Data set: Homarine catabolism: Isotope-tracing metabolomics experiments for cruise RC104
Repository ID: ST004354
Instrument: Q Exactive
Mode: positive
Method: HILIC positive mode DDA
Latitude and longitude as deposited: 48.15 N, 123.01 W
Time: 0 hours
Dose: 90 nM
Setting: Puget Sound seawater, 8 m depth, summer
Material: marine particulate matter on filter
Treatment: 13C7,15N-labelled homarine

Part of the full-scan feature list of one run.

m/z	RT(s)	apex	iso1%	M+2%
238.093	538	1.6e4	-	-
125.071	538	1.4e4	-	-
341.830	538	8.8e3	-	-
348.851	538	8.2e3	-	-
459.849	538	7.6e3	-	-
193.133	538	7.0e3	-	-
228.981	540	3.2e4	-	-
425.013	540	1.9e4	-	-
241.960	540	1.8e4	-	-
244.118	540	1.6e4	-	-
397.756	540	1.5e4	-	-
290.859	540	1.3e4	-	-
126.035	540	1.0e4	-	-
187.955	540	9.8e3	-	-
74.033	540	9.4e3	-	-
281.908	541	2.1e4	-	-
124.897	541	1.4e4	-	-
216.096	541	1.3e4	-	-
352.847	541	1.3e4	-	-
171.076	541	1.2e4	-	-
184.108	541	1.0e4	-	-
395.758	541	9.3e3	-	-
173.092	542	2.3e4	-	-
423.015	542	2.1e4	-	-
350.849	542	1.4e4	-	-
179.085	542	1.3e4	-	-
399.754	542	9.1e3	-	-
283.906	543	4.1e4	21	77
260.922	543	8.7e3	-	-
226.983	545	3.9e4	-	-
184.044	545	3.1e4	-	-
129.102	545	3.0e4	-	-
204.964	545	2.8e4	-	-
161.096	545	2.5e4	-	-
212.143	545	2.3e4	-	-
288.862	545	2.2e4	-	-
95.050	545	2.1e4	-	-
84.058	545	2.1e4	-	-
243.958	545	2.0e4	-	-
224.948	545	1.6e4	-	-
324.216	545	1.3e4	-	-
242.880	545	1.3e4	-	-
248.990	545	1.3e4	-	-
286.864	545	1.3e4	-	-
358.270	545	1.2e4	-	-
65.027	545	1.1e4	-	-
226.180	545	1.0e4	-	-
93.022	545	1.0e4	-	-
202.931	545	9.8e3	-	-
117.102	545	9.7e3	-	-
246.942	545	9.1e3	-	-
197.128	545	8.4e3	-	-
520.355	545	7.6e3	-	-
159.076	546	3.0e4	-	-
126.895	546	1.3e4	-	-
345.888	546	1.2e4	-	-
181.105	546	1.1e4	-	-
183.922	546	1.1e4	-	-
421.017	546	8.9e3	-	-
149.013	546	8.0e3	-	-
198.079	547	1.4e4	-	-
123.394	547	1.1e4	-	-
286.971	547	7.9e3	-	-
185.920	548	1.2e4	-	-
228.134	550	1.5e4	-	-
212.074	550	1.1e4	-	-
319.115	550	9.8e3	-	-
168.065	551	1.8e4	-	-
373.881	551	1.3e4	-	-
287.968	551	8.8e3	-	-
222.109	551	8.6e3	-	-
347.886	553	2.1e4	-	-
154.134	553	1.6e4	-	-
255.021	553	1.0e4	-	-
113.071	553	7.2e3	-	-
89.060	553	7.0e3	-	-
202.966	554	2.7e4	-	-
358.201	554	8.7e3	-	-
175.116	554	7.7e3	-	-
244.944	555	3.1e4	-	-
332.924	555	2.3e4	-	-
123.015	555	8.2e3	-	-
217.107	555	8.0e3	-	-
213.094	557	1.0e4	-	-
112.062	557	7.9e3	-	-
168.060	558	1.9e4	-	-
500.876	558	7.9e3	-	-
224.095	560	1.8e4	-	-
156.078	560	1.8e4	-	-
104.107	560	9.9e3	-	-
112.087	560	8.9e3	-	-
397.971	560	8.5e3	-	-
199.127	560	8.4e3	-	-
195.121	560	8.2e3	-	-
147.984	560	8.2e3	-	-
137.107	560	7.0e3	-	-
196.064	561	1.1e4	-	-
167.061	561	8.8e3	-	-
226.104	561	8.2e3	-	-
91.123	561	8.0e3	-	-
